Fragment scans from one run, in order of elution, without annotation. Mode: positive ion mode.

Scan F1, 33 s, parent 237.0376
mz: [161.012,179.023,84.960,133.018,90.948,149.961,125.961,175.977,107.951,161.998,157.966,151.028,163.977,102.971,135.946,131.951,151.977,162.016,147.982,55.935,137.039,72.938,89.941,153.956,165.034,71.930,108.959,57.071]
height: [100,59,22,10,9,7,6,6,5,5,5,5,4,4,4,4,4,4,4,3,3,3,3,3,3,2,2,2]

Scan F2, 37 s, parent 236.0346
mz: [161.012,179.023,84.960,133.018,90.948,157.966,175.977,151.028,149.961,102.971,125.961,57.071,107.951,179.107,218.111,217.196,72.938,207.876,55.935,131.951,135.946,225.886,89.940,56.965,120.981,108.959,71.930,191.060]
height: [100,56,19,9,7,6,6,5,5,4,4,4,4,3,3,3,3,3,3,3,3,2,2,2,2,2,2,2]

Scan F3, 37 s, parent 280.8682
mz: [226.894,208.883,150.027,149.024,177.044,161.998,133.018,163.977,159.033,151.028,223.049,205.039,230.869,151.977,248.879,57.071,252.884,280.868,133.966,90.948,125.961,180.888,107.951,253.881,161.013,190.872,276.873,222.976]
height: [100,92,43,41,31,28,27,20,20,17,16,15,13,13,13,11,8,8,8,7,7,7,6,6,6,5,5,4]

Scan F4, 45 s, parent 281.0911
mz: [226.894,208.883,149.024,150.027,161.998,177.044,133.018,163.977,230.869,159.033,223.049,151.028,248.879,205.039,253.882,252.884,151.977,180.888,125.962,57.071,276.875,263.905,227.895,190.873,209.884,133.967,107.951,161.013]
height: [100,98,23,23,21,18,18,17,14,12,12,11,10,9,9,9,9,8,6,6,6,5,5,5,5,4,4,4]

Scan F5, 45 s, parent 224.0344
mz: [149.024,177.056,161.998,163.977,163.940,105.034,150.027,151.977,161.012,125.961,90.948,133.017,181.951,73.066,107.951,179.023,133.966,137.039,178.059,151.028,84.960,187.149,55.935,72.938,135.946,108.959,147.044,107.086]
height: [100,25,17,16,14,12,12,11,10,10,9,8,8,8,7,6,6,5,5,5,4,4,3,3,3,3,3,3]

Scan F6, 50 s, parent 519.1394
mz: [299.062,167.056,91.058,344.977,149.045,300.063,281.051,73.048,283.031,239.095,359.027,345.979,84.961,105.034,386.664,168.056,477.004,183.913,307.356,225.044,415.040,373.300,223.065,105.125,55.935]
height: [100,48,37,26,21,18,17,11,10,9,5,3,3,2,2,2,2,2,2,2,2,2,2,2,2]

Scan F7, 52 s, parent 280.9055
mz: [226.894,208.883,161.998,149.024,150.027,163.977,177.044,133.018,151.028,151.977,230.869,159.033,223.049,248.879,57.071,205.039,125.961,133.967,280.905,107.951,90.948,276.875,253.881,252.884,180.888,160.028,222.977,161.012]
height: [100,98,51,49,46,41,29,22,19,18,18,16,16,15,15,13,13,11,11,11,10,9,8,7,7,6,6,6]

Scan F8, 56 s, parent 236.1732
mz: [161.012,179.023,84.960,133.018,157.966,175.977,90.948,236.173,149.961,57.071,125.961,131.951,135.946,72.938,107.951,207.876,89.941,102.971,151.028,55.935,179.107,217.196,189.993,218.111,108.959,225.887,137.039,105.935]
height: [100,54,22,10,10,9,9,7,6,6,5,5,5,5,4,4,4,4,4,3,3,3,3,3,3,3,3,2]

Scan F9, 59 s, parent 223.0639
mz: [149.024,177.056,90.948,175.977,157.966,125.961,161.998,163.977,149.961,133.018,161.012,107.951,151.977,150.027,55.935,137.039,131.951,72.938,163.941,108.959,187.149,179.023,151.028,73.066,193.988,133.967,135.946,71.930]
height: [100,29,14,13,11,9,9,8,8,8,8,7,6,6,5,5,5,5,4,4,4,4,4,4,3,3,3,3]

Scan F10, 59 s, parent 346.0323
mz: [98.985,174.992,176.989,244.039,300.850,90.948,63.015,125.962,252.997,81.070,151.977,116.964,289.895,276.072,58.080]
height: [100,28,15,14,7,5,4,4,4,3,3,3,3,3,3]

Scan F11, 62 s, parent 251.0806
mz: [161.998,163.977,151.977,125.961,133.966,107.951,98.985,175.988,90.948,59.050,152.047,116.964,89.941,206.982,115.956,175.028,207.984,105.972,149.961,134.974,145.966,55.935,136.953,131.951,108.959,161.013,162.969,118.943]
height: [100,72,38,24,20,20,17,13,12,10,9,7,7,6,6,5,5,4,4,4,4,3,3,3,3,3,3,3]

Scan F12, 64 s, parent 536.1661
mz: [299.062,167.056,344.978,91.058,149.045,300.063,281.052,239.096,221.961,239.971,359.029,415.038,251.760,105.034,73.048]
height: [100,36,21,17,13,12,11,9,6,5,4,4,3,2,2]

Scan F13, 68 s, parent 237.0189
mz: [161.012,179.023,84.960,133.018,149.961,90.948,151.028,102.971,161.998,162.016,175.976,125.961,107.951,157.966,163.977,55.935,147.982,135.946,72.938,131.951,57.071,151.977,89.941,115.007,137.039,108.959,165.034,56.966]
height: [100,54,24,10,5,5,5,4,3,3,3,3,3,3,3,2,2,2,2,2,2,2,2,2,2,2,2,2]

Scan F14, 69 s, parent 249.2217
mz: [161.096,150.068,176.120,160.125,162.100,160.002,161.982,231.211,133.102,90.948,249.222,71.086,79.055,57.071,149.133,220.884,172.949,165.993,149.982,222.019,95.086,123.045,135.117,151.071,118.078,59.050,105.956,109.102]
height: [100,30,10,10,9,7,6,6,4,4,4,4,3,3,3,3,3,3,3,3,3,3,3,3,3,2,2,2]

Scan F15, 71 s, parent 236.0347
mz: [161.012,179.023,84.960,90.948,133.018,175.977,157.967,125.961,57.071,217.195,149.961,179.107,102.971,151.028,218.111,107.951,55.935,131.951,72.938,135.946,189.993,207.876,108.959,225.887,95.086,151.977,89.941,161.961]
height: [100,58,20,9,8,8,7,7,6,5,5,5,5,5,4,4,4,3,3,3,3,3,3,3,3,2,2,2]

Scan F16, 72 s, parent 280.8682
mz: [226.894,208.883,149.024,150.027,177.044,133.018,161.998,163.977,223.049,159.033,151.028,205.039,230.869,248.880,57.071,151.977,133.967,125.961,276.875,107.951,90.948,160.028,253.882,180.889,161.013,263.906,280.868,252.885]
height: [100,96,50,48,38,35,31,24,23,23,23,21,17,16,12,12,10,9,9,9,8,8,8,8,8,7,7,6]

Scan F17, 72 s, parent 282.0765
mz: [161.998,163.977,151.977,177.044,133.018,125.961,133.967,151.028,159.033,107.951,223.049,253.882,205.038,224.980,90.948,227.895,209.884,249.880,57.071,116.964,223.978,208.883,226.894,263.905,161.013,55.935,89.940,162.969]
height: [100,74,40,35,31,23,20,19,19,18,16,15,15,12,12,8,8,8,7,7,7,6,5,5,5,5,5,5]

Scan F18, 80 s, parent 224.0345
mz: [149.024,177.055,163.977,161.998,150.027,105.034,151.977,125.961,163.941,161.012,90.948,107.951,73.066,178.059,133.018,137.039,133.966,181.951,179.023,151.028,187.148,147.044,84.960,95.086,55.935,107.086,108.959,59.050]
height: [100,26,15,15,13,11,10,9,8,8,7,7,6,5,5,5,5,4,4,4,3,3,3,3,3,3,2,2]

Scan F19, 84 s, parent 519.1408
mz: [299.062,167.056,91.058,344.977,149.045,300.063,281.051,73.048,225.043,359.028,239.096,345.977,88.022,223.064,221.084,415.038,283.031,117.037,84.014]
height: [100,45,34,27,17,15,13,12,8,8,7,4,4,3,3,2,2,2,2]

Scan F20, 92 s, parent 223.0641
mz: [149.024,177.055,175.977,90.948,157.966,125.961,161.998,149.961,163.977,137.039,150.027,133.018,161.012,151.977,107.951,55.935,131.951,72.938,108.959,179.023,163.940,193.987,73.066,89.940,133.966,151.028,135.946,84.960]
height: [100,30,12,12,11,9,8,8,8,7,6,6,6,6,6,5,5,5,4,4,3,3,3,3,3,3,3,3]

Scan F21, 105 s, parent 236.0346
mz: [161.012,179.023,84.960,90.948,133.018,175.977,157.966,57.071,149.961,125.961,207.876,179.107,55.935,218.111,217.196,135.946,189.992,225.887,107.951,151.028,102.971,72.938,137.039,131.951,108.959,165.034,171.982,89.940]
height: [100,61,21,9,9,8,7,7,7,6,5,5,5,5,5,5,5,5,5,5,4,4,3,3,3,3,3,3]

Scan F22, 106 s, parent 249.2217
mz: [161.096,150.068,176.120,160.125,162.100,160.003,231.211,161.982,249.222,57.071,133.102,90.948,220.884,149.133,149.982,71.086,95.086,79.055,172.949,137.060,118.078,135.117,165.992,222.019,123.045,59.050,93.070,81.071]
height: [100,30,11,10,10,10,9,6,6,5,5,5,4,4,4,4,4,4,4,4,4,3,3,3,3,3,3,3]

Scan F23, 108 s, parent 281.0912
mz: [226.894,208.883,161.998,150.027,149.024,163.977,177.044,159.033,133.018,151.028,223.049,151.977,230.869,205.039,248.880,252.884,125.962,57.071,107.951,133.966,90.948,253.882,276.873,180.889,227.895,161.012,263.906,222.977]
height: [100,98,41,41,37,34,29,22,21,18,18,17,16,14,13,13,10,9,8,8,8,8,7,6,6,5,5,5]

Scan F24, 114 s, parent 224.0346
mz: [149.024,177.055,161.998,163.977,150.027,151.977,105.034,125.961,90.948,73.066,161.013,133.018,107.951,133.966,163.940,178.059,137.039,151.028,187.149,179.023,181.951,84.960,95.086,55.935,107.086,89.940,116.964,108.959]
height: [100,26,17,14,13,10,9,9,7,7,6,6,6,5,5,5,5,5,4,4,3,3,3,3,3,2,2,2]

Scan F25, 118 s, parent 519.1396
mz: [299.062,167.056,91.058,344.977,149.045,281.052,300.062,73.048,239.095,359.029,225.042,283.029,343.000,389.318,384.041]
height: [100,46,35,26,20,16,15,14,8,8,4,3,3,2,2]

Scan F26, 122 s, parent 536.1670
mz: [299.062,167.056,344.977,415.036,359.032,300.063,149.045,239.972,91.058,281.051,221.961,239.095,84.960,416.038,223.063,345.978,446.441,420.825,363.853,384.775,485.707,225.043,293.091]
height: [100,28,19,18,17,15,14,13,11,11,11,10,6,5,4,4,3,3,3,3,3,3,2]

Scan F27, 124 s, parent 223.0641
mz: [149.024,177.056,175.977,90.948,161.012,157.966,133.018,163.977,161.998,125.961,150.027,149.961,107.951,151.977,137.039,179.023,151.028,131.951,72.938,55.935,73.066,108.959,187.149,84.960,163.940,133.966,135.946,165.009]
height: [100,30,9,9,9,8,8,7,7,7,6,6,6,5,5,5,4,4,4,4,3,3,3,3,3,3,3,2]

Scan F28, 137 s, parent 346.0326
mz: [98.985,174.992,244.039,176.989,300.850,90.948,252.998,71.086,282.841,55.935,85.102,302.118,218.026,178.122,279.324,77.918,61.078]
height: [100,42,32,19,14,8,6,4,4,4,4,4,3,3,3,3,3]

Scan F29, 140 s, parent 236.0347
mz: [161.012,179.023,84.960,133.018,90.948,151.028,102.971,175.977,57.071,218.111,157.967,179.107,149.961,217.195,125.961,107.951,55.935,207.876,225.886,135.946,131.951,89.941,189.992,72.938,120.981,174.084,56.966,137.039]
height: [100,56,19,10,5,5,4,4,4,4,4,4,3,3,3,2,2,2,2,2,2,2,2,2,2,2,1,1]

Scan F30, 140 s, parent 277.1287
mz: [157.050,235.170,133.050,158.053,129.019,57.071,221.117,253.881,208.884,105.019,157.015,90.948,220.884,185.044,226.894,249.102,236.877,139.003,161.013,71.086,72.938,84.960,171.139,55.935,219.091,125.961,85.102]
height: [100,10,8,5,5,5,3,3,3,2,2,2,2,2,2,2,2,2,2,1,1,1,1,1,1,1,1]

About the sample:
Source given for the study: environmental samples
Study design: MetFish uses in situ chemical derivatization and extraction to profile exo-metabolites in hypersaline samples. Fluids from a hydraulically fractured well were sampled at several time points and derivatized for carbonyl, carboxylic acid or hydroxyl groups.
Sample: method: amino acid targeted analysis; material: fracking fluid
Study: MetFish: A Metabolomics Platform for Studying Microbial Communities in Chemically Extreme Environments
